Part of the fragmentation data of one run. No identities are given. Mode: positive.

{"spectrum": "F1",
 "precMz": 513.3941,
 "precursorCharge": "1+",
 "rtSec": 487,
 "Mz": [393.351, 263.199, 203.179, 201.164, 191.179, 189.163, 133.101, 121.101, 119.085, 109.101],
 "RelativeIntensity": [96, 77, 999, 100, 485, 438, 101, 74, 84, 91]}

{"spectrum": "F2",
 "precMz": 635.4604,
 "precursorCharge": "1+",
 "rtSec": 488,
 "Mz": [635.463, 617.453, 393.226, 321.203, 211.094],
 "RelativeIntensity": [146, 986, 27, 37, 999]}

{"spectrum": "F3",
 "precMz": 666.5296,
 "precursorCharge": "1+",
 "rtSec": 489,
 "Mz": [337.273, 335.257, 261.221, 149.133, 135.117, 133.101, 121.101, 109.101, 107.086, 105.070],
 "RelativeIntensity": [999, 502, 304, 302, 464, 330, 623, 843, 524, 289]}

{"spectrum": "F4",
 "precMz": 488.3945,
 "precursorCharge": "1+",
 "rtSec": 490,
 "Mz": [383.315, 355.283, 327.254, 299.221, 271.189, 243.159, 211.205, 183.174, 127.112, 109.101],
 "RelativeIntensity": [675, 363, 184, 140, 360, 999, 210, 106, 224, 234]}

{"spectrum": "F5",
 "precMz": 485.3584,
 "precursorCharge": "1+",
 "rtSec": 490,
 "Mz": [485.357, 325.052, 219.062, 215.104, 166.044, 109.101, 109.065],
 "RelativeIntensity": [999, 34, 804, 160, 29, 41, 38]}

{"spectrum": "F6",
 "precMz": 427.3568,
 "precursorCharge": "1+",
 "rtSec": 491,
 "Mz": [427.356, 409.346, 175.111, 173.096, 151.075, 147.117, 135.117, 123.117, 121.101, 109.102],
 "RelativeIntensity": [719, 999, 200, 494, 331, 215, 205, 221, 342, 416]}

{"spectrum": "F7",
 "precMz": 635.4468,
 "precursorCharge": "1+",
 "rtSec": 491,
 "Mz": [617.450, 533.345, 505.313, 417.261, 333.167, 321.203, 299.221, 293.171, 209.078, 207.099],
 "RelativeIntensity": [127, 110, 999, 176, 124, 158, 109, 105, 175, 174]}

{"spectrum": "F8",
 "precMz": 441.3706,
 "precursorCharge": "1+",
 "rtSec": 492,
 "Mz": [441.371, 245.226, 149.132, 137.133, 135.117, 133.101, 123.117, 121.101, 109.101, 107.086],
 "RelativeIntensity": [999, 273, 282, 330, 411, 325, 477, 613, 546, 333]}

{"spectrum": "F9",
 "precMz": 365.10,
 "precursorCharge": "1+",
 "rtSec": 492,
 "Mz": [365.102, 203.052, 185.042],
 "RelativeIntensity": [767, 999, 486]}

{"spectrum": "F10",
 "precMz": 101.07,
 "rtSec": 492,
 "Mz": [101.115, 101.108, 101.079, 101.071, 101.035],
 "RelativeIntensity": [15, 65, 280, 999, 38]}

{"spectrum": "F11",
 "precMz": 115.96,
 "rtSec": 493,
 "Mz": [116.143, 116.107, 116.081, 116.071, 115.964],
 "RelativeIntensity": [999, 452, 45, 82, 320]}

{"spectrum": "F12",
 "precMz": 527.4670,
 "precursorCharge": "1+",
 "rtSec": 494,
 "Mz": [263.237, 245.226, 189.164, 161.132, 149.132, 147.117, 133.101, 123.117, 111.117, 109.102],
 "RelativeIntensity": [377, 999, 414, 419, 435, 614, 864, 647, 842, 840]}

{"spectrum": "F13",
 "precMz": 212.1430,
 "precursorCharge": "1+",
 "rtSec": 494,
 "Mz": [212.143, 207.882, 181.101, 171.098, 120.081],
 "RelativeIntensity": [999, 21, 321, 30, 298]}

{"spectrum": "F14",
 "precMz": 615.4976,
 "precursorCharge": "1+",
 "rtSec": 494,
 "Mz": [411.363, 337.273, 319.224, 161.132, 149.132, 135.117, 123.117, 121.101, 119.086, 109.101],
 "RelativeIntensity": [706, 619, 582, 631, 746, 582, 670, 847, 576, 999]}

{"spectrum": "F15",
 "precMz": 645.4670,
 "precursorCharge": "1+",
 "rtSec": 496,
 "Mz": [645.466, 523.246, 389.229, 361.237, 361.197, 333.203, 333.166, 235.092, 233.075, 109.101],
 "RelativeIntensity": [999, 18, 64, 50, 186, 61, 187, 16, 140, 17]}

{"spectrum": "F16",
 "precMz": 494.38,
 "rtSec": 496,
 "Mz": [365.167, 311.294, 309.104, 297.278, 253.042, 163.075, 149.060, 109.101, 105.034],
 "RelativeIntensity": [123, 143, 101, 995, 44, 999, 127, 33, 345]}

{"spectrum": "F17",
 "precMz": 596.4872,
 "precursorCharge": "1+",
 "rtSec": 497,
 "Mz": [277.179, 213.112, 195.101, 183.101, 167.106, 165.091, 153.091, 151.112, 149.096, 133.101],
 "RelativeIntensity": [213, 174, 999, 609, 508, 253, 283, 229, 206, 156]}

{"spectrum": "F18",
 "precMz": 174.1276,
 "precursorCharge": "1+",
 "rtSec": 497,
 "Mz": [174.127, 159.104, 146.096, 134.096, 132.081, 118.065],
 "RelativeIntensity": [999, 15, 464, 43, 121, 72]}

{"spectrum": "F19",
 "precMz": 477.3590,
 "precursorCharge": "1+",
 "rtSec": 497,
 "Mz": [365.167, 348.179, 311.293, 309.104, 297.278, 253.041, 163.075, 149.059, 109.101, 105.034],
 "RelativeIntensity": [24, 26, 140, 85, 607, 116, 999, 119, 41, 478]}

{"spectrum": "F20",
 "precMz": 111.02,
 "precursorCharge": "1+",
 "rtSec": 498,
 "Mz": [106.015, 102.957],
 "RelativeIntensity": [552, 999]}

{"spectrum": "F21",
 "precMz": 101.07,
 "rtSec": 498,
 "Mz": [101.108, 101.079, 101.071, 101.035],
 "RelativeIntensity": [207, 237, 999, 204]}

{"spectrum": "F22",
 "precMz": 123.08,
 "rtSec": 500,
 "Mz": [123.080, 108.977],
 "RelativeIntensity": [999, 31]}

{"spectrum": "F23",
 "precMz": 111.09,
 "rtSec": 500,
 "Mz": [111.092, 106.015, 102.956, 101.038],
 "RelativeIntensity": [999, 7, 30, 6]}

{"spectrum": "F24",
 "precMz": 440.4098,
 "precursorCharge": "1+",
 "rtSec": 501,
 "Mz": [139.112, 137.132, 123.117, 121.101, 111.117, 109.102],
 "RelativeIntensity": [999, 22, 39, 804, 31, 158]}

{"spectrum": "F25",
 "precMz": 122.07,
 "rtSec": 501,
 "Mz": [122.071, 105.045, 103.956],
 "RelativeIntensity": [999, 17, 16]}

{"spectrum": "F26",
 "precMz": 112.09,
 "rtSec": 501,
 "Mz": [112.087, 104.952, 100.957],
 "RelativeIntensity": [999, 8, 23]}

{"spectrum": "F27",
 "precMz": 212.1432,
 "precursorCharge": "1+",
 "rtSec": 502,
 "Mz": [212.143, 181.101, 170.190, 120.081],
 "RelativeIntensity": [999, 286, 37, 247]}

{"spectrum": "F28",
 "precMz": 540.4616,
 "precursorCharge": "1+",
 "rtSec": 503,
 "Mz": [211.133, 193.122, 175.112, 157.101, 147.117, 133.101, 129.055, 113.060, 105.070, 101.060],
 "RelativeIntensity": [547, 999, 998, 272, 285, 751, 262, 526, 182, 529]}

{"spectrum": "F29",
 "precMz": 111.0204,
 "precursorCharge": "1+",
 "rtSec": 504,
 "Mz": [102.957],
 "RelativeIntensity": [999]}

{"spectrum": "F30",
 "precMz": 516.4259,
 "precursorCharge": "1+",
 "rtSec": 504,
 "Mz": [411.346, 383.316, 355.283, 327.252, 299.221, 271.190, 183.174, 155.143, 127.112, 109.101],
 "RelativeIntensity": [589, 421, 240, 675, 999, 636, 308, 484, 315, 301]}

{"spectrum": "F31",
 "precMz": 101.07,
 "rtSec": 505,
 "Mz": [101.108, 101.079, 101.071, 101.035],
 "RelativeIntensity": [223, 140, 999, 314]}

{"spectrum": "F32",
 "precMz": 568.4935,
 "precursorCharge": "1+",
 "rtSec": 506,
 "Mz": [277.215, 221.154, 163.112, 151.075, 145.101, 139.075, 135.117, 121.102, 119.086, 109.065],
 "RelativeIntensity": [115, 135, 392, 999, 228, 133, 114, 168, 133, 352]}

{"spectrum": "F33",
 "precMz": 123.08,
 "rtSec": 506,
 "Mz": [123.080, 119.885],
 "RelativeIntensity": [999, 18]}

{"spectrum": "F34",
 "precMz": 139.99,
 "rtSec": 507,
 "Mz": [123.092, 123.055, 122.071, 116.972, 111.092],
 "RelativeIntensity": [44, 24, 305, 999, 26]}

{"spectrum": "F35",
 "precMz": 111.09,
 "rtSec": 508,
 "Mz": [111.092, 102.957],
 "RelativeIntensity": [999, 13]}

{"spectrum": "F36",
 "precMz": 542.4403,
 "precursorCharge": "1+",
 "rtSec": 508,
 "Mz": [437.362, 409.330, 355.283, 297.206, 265.252, 243.159, 135.117, 121.101, 109.101, 107.086],
 "RelativeIntensity": [504, 342, 107, 200, 100, 999, 243, 82, 112, 65]}

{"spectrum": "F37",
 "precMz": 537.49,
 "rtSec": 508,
 "Mz": [299.305, 282.279, 281.294, 245.226, 147.117, 133.101, 123.117, 119.085, 111.117, 109.101],
 "RelativeIntensity": [139, 999, 251, 36, 37, 42, 31, 31, 32, 69]}

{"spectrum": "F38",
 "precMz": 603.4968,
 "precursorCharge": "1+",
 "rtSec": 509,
 "Mz": [603.497, 557.501, 447.708, 399.768, 321.239, 319.188, 291.156, 227.200, 193.815, 117.091],
 "RelativeIntensity": [999, 51, 10, 11, 281, 280, 12, 53, 9, 13]}

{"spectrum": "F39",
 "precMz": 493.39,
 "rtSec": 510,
 "Mz": [493.385, 381.260, 269.135, 109.101],
 "RelativeIntensity": [987, 999, 198, 22]}

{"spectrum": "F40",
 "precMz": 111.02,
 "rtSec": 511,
 "Mz": [111.092, 111.067, 111.056, 111.044, 110.071],
 "RelativeIntensity": [999, 30, 21, 20, 32]}

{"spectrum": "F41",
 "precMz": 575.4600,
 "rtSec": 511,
 "Mz": [575.464, 319.224, 255.231, 133.086],
 "RelativeIntensity": [999, 729, 139, 26]}

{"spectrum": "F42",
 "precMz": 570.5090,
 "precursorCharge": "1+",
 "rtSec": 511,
 "Mz": [279.231, 261.221, 251.236, 183.138, 169.122, 141.127, 135.117, 127.112, 123.117, 109.101],
 "RelativeIntensity": [999, 166, 222, 867, 534, 144, 161, 167, 226, 244]}

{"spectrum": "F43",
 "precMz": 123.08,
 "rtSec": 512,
 "Mz": [123.117, 123.092, 123.079],
 "RelativeIntensity": [149, 999, 882]}

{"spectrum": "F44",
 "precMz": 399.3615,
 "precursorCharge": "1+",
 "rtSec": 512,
 "Mz": [399.361, 381.351, 303.304, 177.127, 163.148, 149.133, 135.117, 123.080, 109.101, 109.065],
 "RelativeIntensity": [999, 386, 207, 291, 265, 169, 168, 165, 250, 987]}

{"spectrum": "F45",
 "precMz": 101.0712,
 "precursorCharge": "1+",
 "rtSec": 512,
 "Mz": [101.108, 101.071, 101.035],
 "RelativeIntensity": [331, 999, 420]}

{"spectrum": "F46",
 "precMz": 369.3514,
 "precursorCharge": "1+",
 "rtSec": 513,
 "Mz": [369.351, 243.210, 215.179, 175.148, 161.132, 149.132, 147.117, 135.117, 123.117, 109.101],
 "RelativeIntensity": [925, 239, 270, 297, 781, 324, 999, 503, 290, 598]}

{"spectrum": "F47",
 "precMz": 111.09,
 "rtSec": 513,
 "Mz": [111.092, 111.068, 111.056, 111.045, 110.071],
 "RelativeIntensity": [999, 24, 21, 21, 40]}

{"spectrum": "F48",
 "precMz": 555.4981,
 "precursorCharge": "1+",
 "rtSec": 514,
 "Mz": [263.236, 245.226, 175.148, 161.132, 155.143, 147.117, 133.101, 123.117, 111.117, 109.101],
 "RelativeIntensity": [630, 999, 387, 603, 612, 507, 503, 478, 604, 830]}

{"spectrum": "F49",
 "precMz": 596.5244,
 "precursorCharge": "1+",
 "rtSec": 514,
 "Mz": [279.231, 261.221, 251.237, 243.210, 233.226, 183.138, 153.127, 135.117, 121.101, 109.101],
 "RelativeIntensity": [999, 246, 290, 152, 363, 959, 168, 208, 275, 208]}

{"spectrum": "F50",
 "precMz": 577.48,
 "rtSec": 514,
 "Mz": [577.479, 321.239, 320.228, 228.204, 227.200],
 "RelativeIntensity": [879, 290, 41, 705, 999]}

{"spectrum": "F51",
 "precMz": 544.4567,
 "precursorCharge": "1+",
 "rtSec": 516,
 "Mz": [411.347, 383.315, 355.284, 327.252, 299.221, 183.174, 155.143, 127.112, 123.117, 109.101],
 "RelativeIntensity": [942, 762, 846, 999, 668, 276, 642, 715, 163, 409]}

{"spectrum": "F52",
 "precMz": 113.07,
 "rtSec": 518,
 "Mz": [113.107, 113.090, 113.084, 113.071, 113.060],
 "RelativeIntensity": [999, 729, 142, 597, 213]}

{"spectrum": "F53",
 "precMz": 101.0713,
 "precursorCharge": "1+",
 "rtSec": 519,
 "Mz": [101.108, 101.079, 101.071, 101.061, 101.035],
 "RelativeIntensity": [481, 181, 999, 143, 647]}

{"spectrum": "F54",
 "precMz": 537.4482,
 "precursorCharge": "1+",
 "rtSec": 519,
 "Mz": [537.448, 300.063, 299.306, 282.279, 281.294],
 "RelativeIntensity": [999, 30, 101, 798, 199]}

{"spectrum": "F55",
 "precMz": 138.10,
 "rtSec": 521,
 "Mz": [138.102, 121.076, 111.092, 111.055, 110.072],
 "RelativeIntensity": [999, 330, 74, 12, 38]}

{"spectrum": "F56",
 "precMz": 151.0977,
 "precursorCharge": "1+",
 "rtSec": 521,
 "Mz": [151.098, 134.071, 124.087, 111.079, 110.072, 109.102, 109.076, 109.065, 107.086, 105.070],
 "RelativeIntensity": [999, 92, 146, 675, 410, 39, 73, 47, 138, 32]}

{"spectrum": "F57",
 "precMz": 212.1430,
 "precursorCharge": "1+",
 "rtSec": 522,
 "Mz": [212.143, 197.134, 181.101, 128.110, 120.081],
 "RelativeIntensity": [999, 35, 303, 23, 240]}

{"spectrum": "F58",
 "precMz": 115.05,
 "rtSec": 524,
 "Mz": [115.123, 115.095, 115.087, 115.075, 115.050],
 "RelativeIntensity": [225, 999, 255, 181, 579]}

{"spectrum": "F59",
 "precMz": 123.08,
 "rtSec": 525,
 "Mz": [123.079, 115.020],
 "RelativeIntensity": [999, 37]}

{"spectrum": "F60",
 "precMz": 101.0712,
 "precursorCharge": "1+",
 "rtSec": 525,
 "Mz": [101.108, 101.079, 101.071, 101.061, 101.035],
 "RelativeIntensity": [412, 195, 999, 127, 655]}

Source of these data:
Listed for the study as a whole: Homo sapiens, Felis catus
Instrument: qExactive
Method: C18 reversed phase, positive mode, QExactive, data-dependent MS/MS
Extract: 70% methanol swab extract
Study: Fermentation Festival Samples GNPS
Repository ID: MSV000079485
